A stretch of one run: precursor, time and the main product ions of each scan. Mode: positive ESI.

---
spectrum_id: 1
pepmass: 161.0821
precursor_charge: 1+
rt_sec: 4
moz: [54.0345, 68.0500, 92.0499, 93.0452, 95.0607, 96.0448, 120.0559, 121.0634, 134.0716, 161.0822]
relInt: [125, 377, 114, 684, 125, 229, 999, 356, 117, 904]

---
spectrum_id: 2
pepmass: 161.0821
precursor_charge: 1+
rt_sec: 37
moz: [67.0295, 68.0500, 93.0451, 95.0609, 96.0447, 119.0605, 120.0557, 121.0639, 134.0715, 161.0820]
relInt: [94, 340, 513, 104, 149, 102, 698, 144, 117, 999]

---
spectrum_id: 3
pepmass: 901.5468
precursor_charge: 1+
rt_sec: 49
moz: [499.2128, 517.2237, 518.2271, 529.2236, 545.2186, 546.2219, 555.2026, 573.2134, 574.2160, 605.2392]
relInt: [246, 231, 61, 248, 999, 243, 84, 280, 69, 124]

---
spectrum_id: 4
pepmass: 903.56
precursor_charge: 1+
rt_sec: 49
moz: [499.2126, 500.2171, 518.2267, 529.2219, 530.2263, 531.2361, 545.2184, 546.2215, 547.2225, 574.2159]
relInt: [164, 261, 229, 168, 243, 171, 562, 999, 325, 273]

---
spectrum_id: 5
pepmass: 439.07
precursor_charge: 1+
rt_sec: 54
moz: [150.9506, 171.9816, 191.9537, 192.9562, 209.9644, 215.9718, 225.9932, 234.9906, 274.0130, 275.0207]
relInt: [88, 93, 999, 150, 173, 147, 90, 117, 139, 306]

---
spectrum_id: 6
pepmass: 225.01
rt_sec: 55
moz: [55.9351, 61.0113, 62.0191, 71.9299, 90.9481, 137.0117, 146.9957, 155.0222, 165.0066, 183.0172]
relInt: [126, 215, 999, 184, 140, 257, 117, 113, 862, 138]

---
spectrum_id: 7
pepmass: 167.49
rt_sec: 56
moz: [61.0113, 62.9906, 78.0139, 79.0217, 90.9481, 116.9093, 134.9198, 150.9511, 152.9303, 157.0109]
relInt: [265, 150, 278, 544, 180, 150, 999, 169, 349, 379]

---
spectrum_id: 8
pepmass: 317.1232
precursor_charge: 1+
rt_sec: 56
moz: [69.0341, 85.0289, 91.0548, 97.0288, 109.0288, 109.0652, 119.0493, 127.0391, 137.0597, 155.0702]
relInt: [120, 566, 77, 143, 63, 126, 226, 111, 519, 999]

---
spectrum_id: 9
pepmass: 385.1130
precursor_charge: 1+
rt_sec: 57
moz: [105.0701, 133.0648, 161.0597, 162.0634, 167.0701, 193.0864, 205.0861, 207.0653, 251.0919, 261.0761]
relInt: [42, 214, 999, 39, 181, 182, 85, 34, 49, 47]

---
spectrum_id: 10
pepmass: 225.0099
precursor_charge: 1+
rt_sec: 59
moz: [61.0113, 62.0191, 71.9299, 90.9482, 137.0117, 146.9958, 155.0221, 165.0066, 166.0074, 183.0172]
relInt: [189, 999, 157, 132, 243, 126, 121, 923, 117, 124]

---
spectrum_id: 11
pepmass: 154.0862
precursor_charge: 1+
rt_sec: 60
moz: [72.9377, 79.0547, 93.0703, 107.0494, 108.0527, 113.9639, 118.0653, 119.0493, 136.0757, 154.0862]
relInt: [73, 96, 61, 273, 60, 135, 140, 471, 769, 999]

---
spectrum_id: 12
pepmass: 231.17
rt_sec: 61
moz: [55.0550, 83.0497, 85.9802, 96.0813, 101.0601, 114.0916, 115.0950, 131.1180, 213.1597, 214.1438]
relInt: [46, 24, 91, 22, 48, 999, 48, 212, 119, 59]

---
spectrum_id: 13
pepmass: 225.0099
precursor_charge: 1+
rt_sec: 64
moz: [61.0113, 62.0191, 71.9299, 90.9482, 137.0117, 146.9959, 155.0220, 165.0066, 166.0076, 183.0173]
relInt: [182, 998, 166, 134, 232, 134, 124, 999, 115, 136]

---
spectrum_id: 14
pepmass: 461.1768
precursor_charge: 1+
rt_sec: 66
moz: [57.0343, 69.0341, 73.0290, 85.0289, 97.0289, 115.0391, 123.0444, 127.0393, 132.0444, 133.0494]
relInt: [150, 142, 272, 450, 345, 300, 162, 132, 999, 272]

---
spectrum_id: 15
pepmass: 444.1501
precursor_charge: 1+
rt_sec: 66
moz: [85.0288, 97.0287, 115.0392, 148.0389, 150.0548, 174.0549, 188.0702, 216.0653, 264.0865, 282.0958]
relInt: [290, 255, 296, 144, 704, 482, 202, 492, 999, 167]

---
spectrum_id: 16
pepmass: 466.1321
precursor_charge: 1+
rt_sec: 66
moz: [123.0441, 145.0260, 146.0293, 317.0843, 318.0871, 335.0943, 344.0947, 411.1254, 439.1191, 466.1327]
relInt: [60, 325, 80, 999, 211, 78, 107, 35, 29, 284]

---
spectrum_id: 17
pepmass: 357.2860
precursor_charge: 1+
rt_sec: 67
moz: [96.0811, 114.0915, 131.1179, 209.1647, 227.1752, 244.2018, 322.2485, 339.2756, 340.2585, 357.2858]
relInt: [148, 988, 327, 250, 999, 553, 112, 136, 329, 494]

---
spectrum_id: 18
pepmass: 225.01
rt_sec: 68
moz: [61.0113, 62.0191, 71.9299, 90.9481, 137.0117, 146.9958, 155.0220, 165.0066, 166.0079, 183.0173]
relInt: [138, 895, 148, 109, 287, 127, 141, 999, 111, 139]

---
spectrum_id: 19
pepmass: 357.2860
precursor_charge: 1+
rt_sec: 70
moz: [96.0812, 114.0915, 131.1181, 209.1647, 227.1752, 244.2017, 322.2492, 339.2749, 340.2590, 357.2855]
relInt: [123, 875, 355, 260, 999, 584, 126, 166, 330, 531]

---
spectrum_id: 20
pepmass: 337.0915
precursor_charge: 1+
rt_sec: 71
moz: [131.0493, 187.0392, 191.0700, 204.0418, 215.0697, 219.0648, 245.0443, 260.0675, 262.0483, 277.0706]
relInt: [389, 843, 999, 514, 335, 485, 521, 671, 446, 594]

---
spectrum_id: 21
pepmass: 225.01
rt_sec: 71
moz: [55.9351, 61.0114, 62.0191, 71.9299, 90.9481, 137.0117, 146.9958, 165.0065, 166.0074, 183.0174]
relInt: [133, 129, 999, 172, 138, 305, 179, 982, 144, 164]

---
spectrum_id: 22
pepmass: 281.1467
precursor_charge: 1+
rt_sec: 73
moz: [54.9391, 63.0847, 66.0204, 108.8616, 153.0995, 200.2011, 281.1465]
relInt: [12, 13, 13, 12, 223, 15, 999]

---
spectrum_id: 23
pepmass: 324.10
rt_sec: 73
moz: [150.9510, 163.0385, 188.1013, 228.9274, 230.9079, 245.9310, 246.9381, 263.9412, 294.1789, 324.1046]
relInt: [82, 84, 70, 587, 104, 395, 588, 638, 257, 999]

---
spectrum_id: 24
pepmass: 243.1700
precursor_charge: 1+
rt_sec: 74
moz: [84.9600, 85.0652, 113.0598, 114.0914, 115.0949, 131.1178, 208.1327]
relInt: [30, 357, 283, 999, 57, 142, 29]

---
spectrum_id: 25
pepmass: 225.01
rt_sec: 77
moz: [61.0113, 62.0191, 71.9298, 90.9481, 137.0116, 146.9958, 155.0222, 165.0066, 166.0076, 183.0172]
relInt: [139, 974, 153, 108, 265, 116, 128, 999, 102, 125]

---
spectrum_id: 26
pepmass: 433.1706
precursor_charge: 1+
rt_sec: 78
moz: [71.0496, 85.0286, 89.0601, 97.0289, 109.0287, 127.0392, 137.0598, 145.0495, 155.0701, 191.9533]
relInt: [103, 83, 565, 125, 41, 91, 118, 48, 999, 53]

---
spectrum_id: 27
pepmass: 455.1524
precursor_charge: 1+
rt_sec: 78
moz: [87.0208, 177.0521, 195.9801, 260.0179, 274.0330, 287.2386, 321.0936, 339.1052, 455.1522]
relInt: [14, 17, 15, 17, 14, 15, 24, 137, 999]

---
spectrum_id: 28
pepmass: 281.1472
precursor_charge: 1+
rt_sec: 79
moz: [61.0114, 94.0144, 193.9363, 271.7393, 281.1468]
relInt: [23, 18, 24, 23, 999]

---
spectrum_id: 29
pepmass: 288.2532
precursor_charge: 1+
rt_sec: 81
moz: [62.0607, 69.0704, 85.0651, 102.0916, 103.0949, 123.1166, 128.1069, 184.1697, 202.1799, 288.2530]
relInt: [125, 95, 43, 999, 21, 36, 43, 30, 219, 417]

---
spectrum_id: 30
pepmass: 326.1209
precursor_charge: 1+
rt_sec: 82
moz: [89.0600, 133.0857, 213.2314, 237.9074, 326.1205]
relInt: [999, 68, 42, 81, 803]

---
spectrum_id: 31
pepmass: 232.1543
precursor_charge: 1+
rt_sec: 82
moz: [55.0549, 64.9198, 69.0707, 96.0809, 101.0600, 114.0915, 115.0755, 115.0949, 132.1019, 214.1435]
relInt: [56, 26, 34, 31, 47, 999, 36, 47, 174, 265]

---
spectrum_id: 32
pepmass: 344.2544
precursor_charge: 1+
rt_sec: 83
moz: [89.0601, 96.0812, 114.0915, 115.0949, 131.1178, 227.1751, 228.1590, 244.2016, 326.2440, 327.2260]
relInt: [91, 63, 999, 42, 218, 329, 135, 116, 178, 119]

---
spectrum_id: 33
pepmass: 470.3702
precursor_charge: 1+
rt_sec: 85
moz: [96.0811, 114.0915, 209.1646, 227.1751, 244.2018, 322.2486, 340.2586, 357.2858, 453.3430, 470.3701]
relInt: [223, 999, 460, 880, 499, 396, 450, 584, 260, 556]

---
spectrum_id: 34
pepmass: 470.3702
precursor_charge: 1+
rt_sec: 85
moz: [96.0811, 114.0915, 131.1180, 209.1647, 227.1751, 244.2016, 322.2485, 340.2577, 357.2857, 470.3698]
relInt: [196, 999, 192, 368, 743, 413, 287, 314, 392, 285]

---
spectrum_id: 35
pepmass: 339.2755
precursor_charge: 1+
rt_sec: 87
moz: [69.0704, 96.0810, 113.1075, 114.0915, 131.1180, 209.1652, 226.1908, 227.1751, 322.2486, 339.2752]
relInt: [10, 118, 33, 258, 16, 60, 32, 113, 21, 999]

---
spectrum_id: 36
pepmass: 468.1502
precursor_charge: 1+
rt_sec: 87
moz: [119.0491, 136.0756, 153.0181, 154.0861, 155.0898, 196.0962]
relInt: [81, 191, 139, 999, 64, 45]

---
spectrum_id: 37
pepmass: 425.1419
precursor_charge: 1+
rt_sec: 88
moz: [57.5169, 59.4662, 65.8497, 69.0112, 69.6765, 92.6231, 130.6241, 174.5161, 293.0984, 425.1386]
relInt: [24, 23, 91, 23, 22, 22, 21, 24, 111, 999]

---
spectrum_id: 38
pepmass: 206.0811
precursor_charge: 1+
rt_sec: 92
moz: [67.0548, 70.0658, 95.0495, 108.0811, 110.0602, 150.0910, 178.0860, 179.0894, 182.9146, 206.0810]
relInt: [75, 24, 125, 83, 44, 246, 999, 87, 28, 428]

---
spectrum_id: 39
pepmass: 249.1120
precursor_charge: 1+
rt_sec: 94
moz: [129.0699, 131.0855, 159.0803, 161.0960, 171.0801, 187.0752, 189.0908, 204.0779, 231.1015, 249.1118]
relInt: [210, 326, 689, 215, 170, 519, 265, 320, 203, 999]

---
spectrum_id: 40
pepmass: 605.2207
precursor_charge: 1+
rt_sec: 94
moz: [185.0419, 257.0790, 275.0896, 411.1422, 427.1360, 428.1425, 442.1589, 443.1675, 444.1692, 605.2203]
relInt: [76, 48, 52, 107, 312, 87, 171, 717, 113, 999]

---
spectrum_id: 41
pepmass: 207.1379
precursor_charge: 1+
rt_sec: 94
moz: [95.0859, 107.0858, 119.0856, 121.1012, 123.0806, 147.1168, 149.0960, 161.1324, 189.1272, 207.1378]
relInt: [999, 236, 319, 216, 715, 265, 753, 259, 314, 410]

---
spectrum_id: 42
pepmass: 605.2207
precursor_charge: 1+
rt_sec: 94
moz: [185.0421, 275.0891, 411.1419, 412.1456, 427.1360, 428.1411, 442.1590, 443.1670, 444.1708, 605.2199]
relInt: [92, 60, 144, 75, 340, 202, 241, 999, 452, 903]

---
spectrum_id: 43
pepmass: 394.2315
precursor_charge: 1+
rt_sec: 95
moz: [266.1836, 267.1868, 376.2198, 377.2045, 394.2313]
relInt: [288, 30, 12, 12, 999]

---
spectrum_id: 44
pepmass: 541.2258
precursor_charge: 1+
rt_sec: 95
moz: [64.0623, 275.0753, 317.0854, 333.0796, 335.0947, 409.1834, 410.1858, 417.1345, 523.2105, 541.2258]
relInt: [70, 8, 11, 10, 80, 103, 7, 10, 7, 999]

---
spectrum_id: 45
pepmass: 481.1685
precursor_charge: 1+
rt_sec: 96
moz: [423.1261, 424.1295, 481.1689]
relInt: [999, 154, 155]

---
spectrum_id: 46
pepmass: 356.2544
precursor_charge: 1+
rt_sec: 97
moz: [85.0652, 96.0811, 113.0600, 114.0915, 115.0947, 131.1179, 190.1223, 208.1331, 227.1753, 244.2012]
relInt: [108, 68, 96, 999, 41, 110, 67, 202, 130, 48]

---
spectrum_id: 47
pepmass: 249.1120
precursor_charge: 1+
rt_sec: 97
moz: [129.0697, 131.0855, 159.0804, 161.0958, 187.0753, 189.0909, 204.0779, 216.0779, 231.1008, 249.1119]
relInt: [203, 361, 706, 198, 575, 253, 402, 161, 189, 999]

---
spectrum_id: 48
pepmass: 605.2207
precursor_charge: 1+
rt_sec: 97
moz: [62.0226, 150.1447, 396.4839, 427.1351, 442.1613, 443.1663, 444.1746, 504.3386, 605.2216]
relInt: [77, 91, 82, 168, 360, 999, 107, 88, 943]

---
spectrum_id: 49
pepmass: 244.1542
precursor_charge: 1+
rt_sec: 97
moz: [70.0657, 71.0690, 85.0651, 113.0598, 114.0915, 130.0863, 166.9959, 185.0065, 244.1542]
relInt: [999, 23, 65, 38, 147, 380, 21, 31, 179]

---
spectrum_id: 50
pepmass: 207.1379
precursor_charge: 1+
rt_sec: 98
moz: [95.0859, 119.0856, 121.1012, 123.0805, 149.0959, 161.0596, 161.1325, 184.9692, 189.1272, 207.1376]
relInt: [999, 279, 238, 699, 616, 231, 215, 228, 323, 353]

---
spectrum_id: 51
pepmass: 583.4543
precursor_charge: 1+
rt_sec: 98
moz: [96.0811, 114.0914, 209.1646, 227.1751, 244.2017, 322.2484, 340.2586, 357.2855, 470.3692, 583.4532]
relInt: [264, 999, 519, 639, 240, 419, 313, 322, 300, 304]

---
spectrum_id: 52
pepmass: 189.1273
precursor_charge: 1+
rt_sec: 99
moz: [105.0701, 119.0857, 145.1011, 147.0805, 147.1167, 156.0933, 161.1324, 171.1167, 174.1039, 189.1273]
relInt: [94, 217, 87, 149, 209, 156, 185, 391, 192, 999]

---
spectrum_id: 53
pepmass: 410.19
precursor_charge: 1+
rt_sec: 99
moz: [64.0767, 203.0528, 247.1306, 410.1866]
relInt: [78, 39, 34, 999]

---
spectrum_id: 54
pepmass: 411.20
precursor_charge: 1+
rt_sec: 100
moz: [65.7031, 65.7104, 65.7137, 153.8790, 411.1984]
relInt: [11, 16, 25, 9, 999]

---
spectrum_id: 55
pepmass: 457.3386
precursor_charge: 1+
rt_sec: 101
moz: [96.0812, 114.0915, 131.1178, 209.1645, 227.1753, 228.1591, 244.2018, 327.2270, 340.2575, 439.3270]
relInt: [107, 999, 116, 91, 398, 170, 173, 86, 111, 140]

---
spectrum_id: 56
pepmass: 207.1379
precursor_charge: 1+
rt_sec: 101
moz: [95.0858, 107.0857, 119.0856, 121.1012, 123.0805, 147.1166, 149.0960, 161.1323, 189.1273, 207.1378]
relInt: [999, 227, 279, 174, 765, 169, 661, 234, 276, 309]

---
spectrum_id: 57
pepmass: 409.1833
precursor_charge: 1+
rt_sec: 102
moz: [51.0081, 63.9089, 174.8710, 177.0541, 247.1307, 409.1829]
relInt: [9, 165, 10, 15, 14, 999]

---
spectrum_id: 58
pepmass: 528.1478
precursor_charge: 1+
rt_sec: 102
moz: [64.9339, 64.9365, 170.0213, 321.0944, 339.1046, 363.1042, 381.1149, 382.1182, 510.1371, 528.1476]
relInt: [26, 89, 51, 53, 254, 62, 464, 58, 27, 999]

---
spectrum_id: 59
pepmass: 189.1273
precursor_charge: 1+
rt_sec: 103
moz: [119.0856, 144.9470, 145.1008, 147.0808, 147.1168, 156.0933, 159.1167, 171.1165, 174.1037, 189.1271]
relInt: [295, 135, 259, 149, 240, 297, 115, 717, 116, 999]

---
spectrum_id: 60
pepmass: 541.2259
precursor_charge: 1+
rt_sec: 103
moz: [55.9109, 131.9950, 165.1975, 335.0952, 409.1840, 410.1852, 541.2253]
relInt: [10, 10, 10, 67, 76, 17, 999]

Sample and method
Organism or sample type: Euphorbiaceae
Instrument: Q-Exactive Plus
Preparation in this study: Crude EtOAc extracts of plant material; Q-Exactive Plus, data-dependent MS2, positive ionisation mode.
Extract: ethyl acetate
Method: Q-Exactive Plus, ddMS2, positive mode
Material: plant crude extract
Setting: New Caledonia
Dataset: New Caledonian Euphorbiaceae part1
